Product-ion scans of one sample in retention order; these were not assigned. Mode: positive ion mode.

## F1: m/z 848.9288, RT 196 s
120.0537; 4
147.0537; 3
226.1019; 3
244.1141; 24
245.1163; 5
263.1254; 14
341.1730; 100
342.1752; 19
474.2053; 7
488.2472; 6
530.7814; 4
684.3473; 15
685.3501; 5
826.9112; 3

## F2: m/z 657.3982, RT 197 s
70.0307; 4
126.0287; 3
169.1121; 4
171.1276; 8
195.0934; 4
197.1096; 6
199.1255; 15
263.1254; 56
264.1289; 8
298.2005; 2
360.1834; 100
361.1865; 24
362.1909; 3
459.2561; 4

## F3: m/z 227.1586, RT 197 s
69.0348; 6
72.0091; 8
86.0647; 92
98.0670; 11
113.0068; 14
114.0631; 31
154.1363; 88
181.0551; 6
182.0635; 100
182.1345; 25
183.0676; 11
199.1618; 10
225.1217; 32
227.1582; 9

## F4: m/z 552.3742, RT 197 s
70.0308; 20
86.0643; 14
126.0281; 14
136.0503; 9
183.1290; 74
184.1325; 9
211.1262; 65
229.1384; 18
263.1241; 9
308.1858; 14
326.1975; 19
342.2292; 32
439.2864; 100
440.2903; 30

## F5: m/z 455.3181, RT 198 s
70.0308; 23
86.0646; 24
120.0541; 8
129.0767; 9
136.0523; 9
183.1292; 100
184.1325; 14
211.1261; 67
212.1284; 9
227.1587; 25
229.1388; 9
245.1711; 21
324.2182; 9
342.2295; 32

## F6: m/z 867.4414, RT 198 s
70.0305; 22
120.0532; 24
129.0762; 19
183.1293; 17
211.1268; 20
226.1028; 21
230.0970; 33
244.1146; 18
245.1140; 19
263.1255; 100
341.1737; 31
360.1833; 18
426.1716; 58
525.2453; 42

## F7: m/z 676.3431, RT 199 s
70.0307; 8
104.0237; 7
120.0539; 9
166.0646; 11
209.0742; 6
217.1163; 10
226.1388; 14
229.0843; 6
245.1130; 7
263.1253; 100
264.1288; 19
326.1610; 7
376.1611; 16
676.3429; 14

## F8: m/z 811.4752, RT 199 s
155.0586; 5
197.1098; 4
226.1389; 5
254.1360; 12
263.1255; 19
325.2139; 13
353.2101; 22
354.2122; 5
360.1836; 100
361.1869; 23
424.2864; 14
452.2823; 20
453.2850; 5
811.4744; 8

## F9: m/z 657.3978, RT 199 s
70.0306; 5
116.0430; 7
169.1123; 5
171.1282; 8
197.1099; 7
199.1255; 15
217.1166; 5
226.1387; 6
227.0861; 7
263.1253; 51
264.1291; 7
360.1832; 100
361.1871; 24
459.2560; 4

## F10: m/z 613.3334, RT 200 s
70.0308; 20
136.0504; 60
183.1289; 38
217.1161; 42
244.1504; 27
263.1251; 22
266.1005; 37
267.1022; 24
337.2139; 25
351.1940; 79
352.1977; 100
379.1906; 25
380.1926; 40
608.3769; 44

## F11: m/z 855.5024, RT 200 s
197.1100; 7
263.1256; 19
296.1856; 8
298.1651; 19
360.1837; 100
361.1867; 23
369.2420; 7
397.2383; 36
398.2415; 8
468.3148; 8
478.2993; 6
496.3099; 35
497.3130; 10
855.5014; 17

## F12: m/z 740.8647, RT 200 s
70.0307; 6
166.0647; 9
185.0721; 7
217.1163; 19
226.1388; 13
233.0796; 13
245.1134; 11
261.0763; 6
263.1252; 100
264.1283; 17
610.8213; 9
611.3223; 8
714.3831; 13
715.3865; 5

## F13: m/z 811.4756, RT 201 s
155.0590; 6
169.1116; 5
197.1097; 5
226.1385; 5
254.1359; 13
263.1254; 22
325.2135; 14
353.2096; 21
360.1833; 100
361.1862; 23
424.2861; 14
452.2819; 19
453.2845; 5
811.4741; 7

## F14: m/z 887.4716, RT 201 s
183.1295; 7
233.1128; 7
252.1199; 6
261.1100; 9
337.2141; 31
338.2170; 6
365.2104; 44
366.2135; 9
480.2780; 51
481.2812; 14
627.3499; 9
772.4068; 13
773.4099; 6
887.4705; 100

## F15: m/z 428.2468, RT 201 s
70.0307; 44
169.1117; 31
171.0916; 21
197.1098; 51
199.0891; 43
263.1255; 80
280.1529; 23
296.1849; 45
298.1645; 100
299.1676; 16
360.1821; 24
369.2415; 24
397.2376; 92
398.2408; 23

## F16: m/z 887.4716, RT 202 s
183.1293; 8
211.1265; 7
233.1127; 8
252.1201; 7
261.1096; 9
337.2145; 34
338.2176; 7
365.2106; 47
366.2143; 10
480.2780; 55
481.2809; 14
627.3497; 11
772.4066; 13
887.4706; 100

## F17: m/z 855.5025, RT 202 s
197.1100; 7
263.1257; 19
296.1863; 7
298.1648; 17
360.1839; 100
361.1867; 21
369.2419; 6
397.2385; 33
398.2414; 7
468.3137; 7
478.2999; 6
496.3100; 34
497.3130; 11
855.5018; 14

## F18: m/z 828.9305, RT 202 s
226.1025; 16
244.1145; 24
341.1731; 100
342.1759; 19
406.2022; 7
434.1988; 20
436.2513; 7
526.2674; 11
531.2541; 8
616.3459; 7
644.3415; 11
645.3449; 10
673.3397; 24
674.3422; 10

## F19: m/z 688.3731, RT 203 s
116.0430; 24
169.1123; 100
170.1152; 11
197.1098; 24
338.1259; 62
339.1284; 13
409.2021; 58
410.2050; 15
437.1983; 85
438.2009; 23
550.2861; 21
568.3324; 16
568.8351; 14
573.3122; 14

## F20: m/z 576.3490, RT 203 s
86.0646; 19
183.1290; 17
211.1267; 13
231.1540; 31
390.7231; 24
391.2250; 13
404.7207; 62
405.2220; 35
405.7235; 10
447.2663; 18
447.7680; 13
461.2674; 39
461.7654; 12
574.3568; 100

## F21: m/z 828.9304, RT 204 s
226.1023; 16
244.1142; 25
323.1613; 7
341.1728; 100
342.1763; 21
406.2024; 7
434.1984; 20
436.2501; 7
526.2677; 11
531.2538; 8
644.3409; 12
645.3436; 10
673.3387; 23
674.3423; 10

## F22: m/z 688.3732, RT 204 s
70.0307; 14
116.0432; 29
169.1122; 100
197.1098; 24
338.1259; 62
339.1291; 11
409.2025; 56
410.2053; 12
437.1980; 78
438.2005; 25
550.2853; 20
568.3328; 15
568.8348; 12
573.3148; 12

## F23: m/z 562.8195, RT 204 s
70.0308; 9
120.0539; 10
171.1280; 37
199.1257; 43
217.1165; 9
227.0868; 10
245.0989; 100
246.1025; 15
342.1726; 23
344.1732; 10
427.2651; 11
455.2612; 25
472.2888; 11
555.3298; 9

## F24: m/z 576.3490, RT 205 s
70.0311; 18
86.0648; 38
183.1291; 33
211.1263; 25
231.1541; 54
390.7224; 44
391.2245; 25
404.7204; 100
405.2220; 59
447.2665; 29
447.7673; 19
461.2668; 52
461.7659; 17
574.3560; 96

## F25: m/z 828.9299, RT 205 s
226.1021; 15
244.1141; 24
341.1727; 100
342.1754; 20
395.2223; 7
406.2022; 7
434.1983; 20
436.2506; 7
526.2671; 11
531.2542; 8
644.3407; 11
645.3434; 11
673.3390; 24
674.3420; 10

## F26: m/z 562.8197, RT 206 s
70.0306; 12
120.0537; 12
171.1280; 40
199.1252; 41
217.1156; 8
227.0850; 11
245.0989; 100
246.1017; 12
342.1711; 21
344.1728; 8
427.2633; 9
455.2616; 21
472.2892; 10
555.3293; 8

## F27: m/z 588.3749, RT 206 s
86.0645; 25
120.0539; 28
183.1293; 59
199.1620; 13
211.1264; 60
217.1163; 65
231.1543; 19
245.1135; 100
246.1163; 17
324.2181; 19
358.2040; 51
441.3023; 15
471.2919; 18
588.3744; 23

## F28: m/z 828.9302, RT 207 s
226.1022; 16
244.1142; 24
323.1611; 7
341.1726; 100
342.1751; 19
406.2025; 7
434.1981; 21
436.2508; 7
526.2673; 12
531.2542; 8
644.3405; 11
645.3433; 10
673.3384; 24
674.3415; 10

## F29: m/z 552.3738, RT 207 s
70.0303; 12
86.0645; 9
120.0536; 7
183.1289; 38
184.1326; 6
211.1263; 53
212.1295; 10
226.1016; 6
229.1384; 100
230.1413; 15
244.1143; 8
324.2186; 11
341.1747; 7
552.3724; 8

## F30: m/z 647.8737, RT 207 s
70.0304; 5
155.0587; 6
183.1292; 8
197.1095; 5
211.1264; 10
254.1358; 5
263.1254; 53
264.1283; 8
312.1813; 5
360.1833; 100
361.1866; 24
440.2448; 6
523.2852; 7
541.2954; 13

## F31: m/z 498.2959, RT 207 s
116.0434; 88
120.0538; 48
171.1278; 100
195.0944; 21
199.1255; 93
217.1168; 27
226.1027; 29
227.0866; 41
245.1135; 40
342.1725; 94
343.1754; 24
427.2646; 32
455.2614; 61
472.2877; 21

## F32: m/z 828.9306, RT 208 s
226.1026; 18
244.1144; 27
323.1618; 7
341.1730; 100
342.1757; 20
395.2226; 7
434.1988; 20
436.2507; 7
526.2671; 12
531.2542; 9
644.3404; 10
645.3442; 11
673.3394; 24
674.3421; 10

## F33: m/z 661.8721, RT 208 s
70.0305; 6
245.0984; 100
246.1015; 12
263.1254; 5
296.1851; 5
298.1645; 12
342.1721; 8
360.1835; 10
397.2384; 18
455.2602; 9
496.3096; 18
497.3134; 6
583.3234; 19
584.3244; 7

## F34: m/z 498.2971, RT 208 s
86.0650; 22
116.0431; 96
120.0538; 52
171.1278; 100
199.1253; 96
217.1163; 34
226.1017; 32
227.0869; 46
245.1135; 42
342.1724; 90
343.1743; 26
427.2651; 35
455.2608; 59
456.2656; 24

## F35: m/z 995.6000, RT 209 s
342.1731; 12
455.2610; 15
583.3231; 29
584.3246; 9
682.3912; 8
698.3892; 100
699.3910; 41
700.3949; 12
752.4725; 16
753.4742; 7
797.4592; 8
880.5333; 26
881.5349; 13
995.5973; 30

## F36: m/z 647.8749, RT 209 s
70.0307; 6
86.0644; 6
183.1295; 12
197.1100; 7
211.1272; 15
229.1379; 13
263.1254; 55
264.1287; 11
312.1802; 6
360.1832; 100
361.1865; 25
440.2438; 6
523.2845; 7
541.2956; 11

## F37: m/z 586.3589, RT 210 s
70.0308; 12
86.0647; 6
155.0583; 3
183.1292; 38
184.1322; 5
211.1267; 51
212.1299; 7
263.1253; 100
264.1283; 18
306.2067; 4
324.2180; 10
376.2158; 5
473.2724; 3
586.3586; 11

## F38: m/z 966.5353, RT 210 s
263.1255; 11
360.1836; 100
361.1867; 22
362.1889; 3
381.2066; 4
409.2025; 13
410.2055; 3
459.2558; 4
480.2784; 4
508.2741; 20
509.2773; 5
607.3450; 10
608.3481; 4

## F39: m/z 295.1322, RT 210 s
85.0071; 2
91.0226; 4
103.0245; 9
105.0425; 2
113.0055; 10
120.0538; 100
121.0574; 6
130.0392; 18
131.0463; 7
204.0710; 2
205.0824; 3
222.1106; 14
223.1147; 3
267.1346; 4

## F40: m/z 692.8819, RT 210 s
86.0649; 26
120.0541; 26
166.0316; 100
171.1284; 49
199.1256; 98
227.0864; 30
229.1387; 31
245.1010; 27
263.1258; 62
279.1254; 49
360.1833; 66
455.2612; 28
505.2302; 64
583.3209; 54

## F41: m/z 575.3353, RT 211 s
116.0431; 75
155.0588; 78
169.1122; 37
226.1024; 40
226.1384; 38
227.0868; 41
229.1385; 100
254.1357; 91
325.2141; 69
342.1726; 59
353.2093; 70
424.2866; 46
452.2817; 52
455.2625; 49

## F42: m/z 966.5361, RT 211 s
169.1124; 2
263.1256; 14
360.1837; 100
361.1868; 22
362.1893; 3
381.2067; 5
409.2026; 16
410.2056; 3
459.2562; 4
480.2790; 5
508.2745; 21
509.2772; 6
607.3453; 9
608.3477; 3

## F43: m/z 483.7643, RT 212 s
70.0307; 24
140.0460; 19
169.1122; 58
185.0726; 15
197.1096; 53
263.1254; 100
264.1274; 18
296.1852; 61
310.1293; 26
360.1839; 85
361.1868; 21
381.2061; 28
395.2590; 55
409.2023; 38

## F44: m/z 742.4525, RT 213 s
155.0586; 51
183.1293; 81
211.1266; 100
231.1545; 33
284.1271; 26
302.1388; 25
324.2182; 43
399.1964; 30
441.3024; 88
442.3058; 26
484.2891; 28
512.2839; 30
625.3710; 33
742.4521; 41

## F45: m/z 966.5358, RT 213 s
169.1122; 2
263.1255; 14
360.1835; 100
361.1865; 22
362.1892; 3
381.2063; 5
409.2023; 15
410.2052; 3
459.2558; 4
480.2781; 5
508.2739; 20
509.2773; 6
607.3445; 9
608.3473; 3

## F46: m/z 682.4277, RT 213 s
86.0645; 49
183.1291; 45
185.1450; 76
211.1268; 63
213.1424; 42
229.1386; 35
231.1541; 100
324.2186; 31
441.3020; 61
461.2643; 27
510.7998; 74
511.3020; 52
567.3433; 45
567.8452; 38

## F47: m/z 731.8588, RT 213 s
70.0307; 8
166.0643; 10
169.1117; 5
197.1101; 5
209.0743; 5
217.1165; 15
226.1387; 21
245.1129; 5
263.1252; 100
264.1287; 20
326.1612; 5
340.1237; 9
714.3838; 15
715.3873; 7

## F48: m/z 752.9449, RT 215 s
183.1291; 2
195.0939; 2
197.1099; 2
211.1267; 3
263.1253; 29
264.1284; 5
360.1835; 100
361.1867; 24
362.1894; 3
429.2658; 3
459.2560; 3
638.3511; 4
751.4380; 5

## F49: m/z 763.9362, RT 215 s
70.0307; 5
183.1289; 18
211.1266; 19
263.1254; 29
264.1277; 5
308.1860; 4
360.1836; 100
361.1869; 24
382.1657; 5
707.3933; 45
707.8941; 40
708.3955; 18
708.8976; 5
763.9360; 30

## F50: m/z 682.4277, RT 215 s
86.0646; 31
183.1295; 67
185.1454; 22
211.1266; 100
217.1161; 31
231.1541; 64
245.1123; 48
263.1257; 27
324.2182; 43
360.1832; 37
441.3029; 98
455.2611; 27
510.8009; 23
568.3454; 25

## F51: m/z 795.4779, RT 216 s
86.0646; 38
183.1295; 31
211.1265; 38
231.1544; 76
280.1532; 44
326.1615; 35
393.2436; 37
421.2391; 27
439.2490; 30
441.3019; 56
478.2627; 28
680.3934; 26
680.8948; 25
795.4764; 100

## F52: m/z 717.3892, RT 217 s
169.1122; 19
245.0984; 100
246.1011; 13
310.1291; 16
381.2058; 25
409.2021; 55
410.2053; 14
455.2614; 17
480.2787; 14
508.2735; 53
509.2765; 17
583.3231; 54
584.3258; 20
607.3446; 17

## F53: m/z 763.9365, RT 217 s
70.0307; 5
126.0283; 4
183.1292; 20
211.1264; 21
263.1252; 26
264.1284; 4
308.1862; 5
360.1837; 100
361.1867; 25
707.3936; 47
707.8943; 42
708.3947; 21
708.8963; 6
763.9348; 30

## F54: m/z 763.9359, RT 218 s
70.0305; 5
183.1293; 20
211.1264; 19
263.1253; 26
308.1862; 5
360.1837; 100
361.1870; 22
382.1674; 6
658.8648; 4
707.3931; 43
707.8939; 39
708.3960; 21
708.8964; 6
763.9358; 28

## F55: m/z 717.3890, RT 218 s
169.1133; 20
189.0675; 46
245.0990; 100
246.1011; 14
310.1290; 15
381.2063; 25
409.2018; 47
410.2056; 14
455.2608; 17
508.2740; 45
509.2770; 17
583.3237; 35
584.3135; 23
607.3452; 13

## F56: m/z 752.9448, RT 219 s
70.0305; 2
195.0945; 3
197.1098; 2
211.1262; 2
263.1254; 33
264.1284; 6
308.1868; 2
360.1835; 100
361.1867; 25
362.1894; 4
459.2560; 3
638.3524; 4
751.4373; 5

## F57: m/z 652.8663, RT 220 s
116.0429; 38
169.1119; 49
227.0861; 25
310.1293; 38
342.1720; 42
381.2059; 51
409.2019; 100
410.2055; 24
455.2606; 44
480.2785; 23
508.2734; 75
509.2763; 24
583.3223; 66
584.3246; 25

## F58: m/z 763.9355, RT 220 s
70.0305; 7
86.0647; 5
183.1292; 19
189.0669; 14
211.1264; 22
263.1255; 27
308.1862; 6
360.1833; 100
361.1867; 23
707.3929; 43
707.8942; 36
708.3944; 20
708.8961; 6
763.9357; 25

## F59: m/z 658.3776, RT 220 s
70.0304; 10
120.0540; 10
169.1122; 10
211.1270; 8
245.0985; 100
246.1018; 13
342.1719; 21
427.2651; 10
455.2608; 21
456.2641; 7
472.2880; 12
583.3223; 39
584.3253; 14
638.3495; 9

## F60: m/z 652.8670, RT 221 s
116.0434; 45
169.1123; 56
227.0863; 24
310.1296; 42
342.1718; 45
381.2063; 58
409.2020; 100
410.2049; 25
455.2606; 46
480.2776; 24
508.2738; 69
583.3227; 68
584.3253; 25
607.3448; 22

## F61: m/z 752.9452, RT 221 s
70.0307; 3
183.1296; 3
189.0677; 3
195.0940; 3
211.1271; 3
263.1256; 31
264.1281; 6
360.1835; 100
361.1867; 24
362.1884; 4
459.2568; 3
555.2682; 4
638.3491; 3
751.4383; 6

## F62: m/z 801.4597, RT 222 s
169.1124; 65
183.1293; 33
197.1096; 13
211.1268; 35
338.1257; 48
342.2296; 69
343.2327; 14
409.2028; 54
410.2047; 12
437.1982; 100
438.2021; 25
550.2852; 33
607.3081; 16
681.4191; 13

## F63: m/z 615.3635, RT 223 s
70.0312; 34
86.0640; 50
116.0430; 100
120.0539; 48
169.1116; 45
197.1094; 33
211.1259; 39
226.1030; 36
227.0862; 55
245.1142; 41
342.1723; 97
427.2635; 35
455.2609; 77
583.3231; 81

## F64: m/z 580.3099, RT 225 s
70.0307; 35
84.0121; 18
86.0649; 79
118.0595; 36
167.0598; 22
169.1123; 100
195.0581; 24
197.1102; 26
213.0699; 27
231.1534; 56
338.1248; 21
424.2090; 39
500.2841; 37
500.9507; 20

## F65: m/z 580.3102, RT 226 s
70.0308; 33
86.0647; 80
118.0590; 31
167.0593; 21
169.1123; 100
195.0574; 25
197.1089; 24
213.0701; 17
231.1542; 49
338.1252; 25
424.2067; 33
424.8757; 16
433.8723; 17
500.2840; 25

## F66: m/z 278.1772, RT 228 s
91.0232; 46
105.0409; 54
117.0424; 65
155.0626; 39
178.0569; 30
179.0646; 37
191.0662; 100
192.0720; 26
203.0672; 30
204.0746; 32
205.0826; 57
218.0918; 68
233.1162; 81
278.1772; 36

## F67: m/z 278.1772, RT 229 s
91.0231; 42
105.0408; 53
117.0425; 59
155.0626; 37
178.0571; 29
179.0644; 35
191.0661; 100
192.0715; 24
203.0671; 29
204.0742; 32
205.0827; 57
218.0914; 65
233.1162; 81
278.1775; 39

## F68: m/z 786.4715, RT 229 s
86.0645; 52
183.1288; 52
211.1270; 56
231.1542; 100
280.1536; 25
324.2173; 34
360.1841; 26
393.2421; 43
421.2379; 35
441.3018; 65
478.2601; 40
552.3186; 24
566.3180; 31
566.8191; 24

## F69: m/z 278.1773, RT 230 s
91.0231; 51
105.0409; 58
117.0425; 72
155.0626; 39
178.0569; 32
179.0645; 36
191.0662; 100
192.0721; 26
203.0672; 32
204.0741; 34
205.0827; 53
218.0918; 68
233.1165; 70
278.1776; 30

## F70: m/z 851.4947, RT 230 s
169.1122; 52
183.1294; 20
211.1268; 25
231.1545; 51
338.1255; 34
381.2054; 24
409.2019; 100
410.2055; 22
437.1985; 82
441.3023; 43
508.2732; 70
509.2768; 22
550.2858; 37
607.3407; 29

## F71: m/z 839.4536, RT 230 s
169.1122; 14
227.0864; 19
310.1294; 14
381.2063; 28
409.2019; 78
410.2052; 18
480.2780; 23
489.2350; 31
508.2737; 100
509.2762; 33
583.3233; 51
584.3257; 18
607.3441; 42
608.3473; 17

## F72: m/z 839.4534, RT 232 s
169.1127; 21
227.0864; 23
263.1288; 17
310.1282; 21
381.2066; 35
409.2021; 91
410.2060; 20
480.2791; 24
489.2350; 30
508.2739; 100
509.2770; 28
583.3224; 49
607.3450; 38
608.3485; 17

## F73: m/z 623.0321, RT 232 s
189.0677; 18
331.9445; 12
351.9512; 7
393.9635; 22
413.9702; 12
415.9660; 13
455.9824; 19
457.9762; 6
475.9905; 21
477.9857; 43
540.0044; 100
541.0068; 10
558.0151; 32
623.0321; 100

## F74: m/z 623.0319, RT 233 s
189.0674; 14
331.9435; 15
351.9518; 10
393.9636; 25
413.9706; 14
415.9654; 16
455.9831; 20
457.9794; 7
475.9887; 23
477.9850; 40
540.0035; 100
541.0058; 11
558.0150; 34
623.0316; 94

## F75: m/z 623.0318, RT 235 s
289.9316; 8
331.9449; 12
351.9534; 9
393.9637; 24
413.9704; 15
415.9659; 14
455.9826; 21
457.9784; 7
475.9894; 21
477.9860; 39
540.0047; 99
541.0054; 10
558.0150; 31
623.0319; 100

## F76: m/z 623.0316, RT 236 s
189.0678; 7
289.9311; 7
331.9439; 13
351.9515; 10
393.9631; 25
413.9693; 17
415.9674; 14
455.9820; 21
475.9896; 23
477.9855; 38
540.0037; 95
541.0047; 10
558.0148; 34
623.0311; 100

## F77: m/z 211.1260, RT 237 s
70.0311; 29
86.0674; 31
98.0300; 51
114.0644; 35
122.9960; 9
127.0596; 14
138.1030; 48
153.0429; 11
154.0510; 98
155.0559; 12
167.0392; 11
183.1290; 26
193.0596; 9
211.1262; 100

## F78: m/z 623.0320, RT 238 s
189.0674; 13
289.9302; 7
331.9441; 14
351.9517; 10
393.9625; 28
413.9709; 17
415.9658; 16
455.9839; 22
475.9900; 24
477.9851; 41
540.0042; 100
541.0075; 11
558.0140; 37
623.0316; 95

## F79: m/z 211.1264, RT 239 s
70.0304; 62
86.0642; 23
98.0303; 40
114.0634; 36
138.1032; 74
153.0428; 14
154.0515; 80
167.0380; 20
169.0539; 100
183.1295; 33
185.0508; 16
193.0568; 98
194.0553; 12
211.1254; 83

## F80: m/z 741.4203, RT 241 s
183.1285; 4
211.1268; 3
227.1016; 9
231.1541; 4
255.0986; 46
256.1017; 8
283.0954; 100
284.0987; 17
380.1528; 90
381.1565; 24
465.2448; 11
493.2408; 26
494.2449; 10
606.3273; 5

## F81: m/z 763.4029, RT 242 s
120.0528; 3
129.0750; 4
189.0670; 7
364.2110; 5
463.2845; 19
464.2901; 4
551.2468; 3
618.3245; 4
646.3220; 5
664.3309; 13
665.3365; 5
745.3894; 12
746.3987; 6
763.4011; 100

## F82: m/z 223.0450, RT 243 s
130.9763; 12
148.9895; 9
151.0001; 7
165.0158; 6
169.0148; 10
190.9812; 68
191.9822; 12
192.9764; 6
196.9576; 17
207.0140; 71
208.0141; 12
208.9937; 100
209.9917; 12
210.9965; 7

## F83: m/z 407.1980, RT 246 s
120.0537; 2
129.0777; 1
130.9758; 1
155.0532; 1
170.0365; 1
211.1267; 1
308.1092; 1
350.1214; 1
351.1332; 16
352.1374; 4
363.2031; 1
405.2182; 2
405.2653; 1
407.1979; 100

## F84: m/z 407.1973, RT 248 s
120.0538; 2
156.0528; 1
169.0756; 1
197.1088; 1
211.1267; 1
263.0639; 2
277.0876; 1
317.0369; 1
335.0430; 2
351.1344; 14
352.1313; 3
405.2241; 2
405.2514; 1
407.1967; 100

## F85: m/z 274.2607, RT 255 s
70.0306; 4
88.0443; 6
91.0230; 2
102.0630; 6
106.0564; 11
130.9760; 3
191.0671; 3
203.0643; 2
212.2193; 2
230.2324; 4
256.2489; 18
274.2608; 100

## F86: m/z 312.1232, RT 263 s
140.0234; 3
167.0383; 63
168.0415; 6
181.0555; 4
185.0508; 100
186.0547; 10
194.0542; 5
195.0363; 7
213.0482; 29
214.0507; 4
248.1031; 20
266.1145; 60
267.1180; 7
312.1246; 4

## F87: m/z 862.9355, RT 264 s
129.0762; 22
188.0493; 17
231.0630; 34
302.1069; 44
333.1820; 70
334.1880; 17
399.1270; 19
417.1365; 100
418.1406; 24
502.2325; 25
530.2269; 69
531.2294; 19
629.2958; 33
795.4108; 14

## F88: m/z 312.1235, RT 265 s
130.9767; 3
167.0385; 60
168.0412; 8
181.0540; 6
185.0504; 100
186.0536; 10
194.0516; 4
195.0343; 11
213.0484; 38
248.1037; 18
249.1022; 3
266.1150; 63
267.1189; 8
268.1218; 3

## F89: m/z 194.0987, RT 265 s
70.0305; 10
98.0302; 15
107.0207; 15
124.0856; 15
134.0346; 60
135.0188; 20
148.0560; 6
150.0309; 26
151.0387; 100
153.0419; 7
154.0505; 23
166.0673; 24
169.1109; 12
179.0726; 30

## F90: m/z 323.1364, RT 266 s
130.9752; 17
148.9865; 12
167.0034; 10
187.0065; 5
205.0191; 6
233.0103; 5
246.9657; 6
251.1076; 31
321.1895; 8
321.2263; 5
323.1368; 100

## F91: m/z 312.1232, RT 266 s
130.9755; 16
167.0379; 42
168.0429; 5
181.0541; 6
185.0500; 100
186.0551; 11
195.0368; 11
205.0198; 11
213.0473; 36
248.1013; 12
256.2463; 6
266.1150; 52
267.1143; 10
268.0807; 10

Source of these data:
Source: Staphylococcus sp.
Acquired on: impact HD
Extract: SPE HLB, 100% MeOH elution
Material: culture extract of skin isolate
Setting: human skin isolate
Medium: TSB
Study: Human Skin Microbiome Isolates
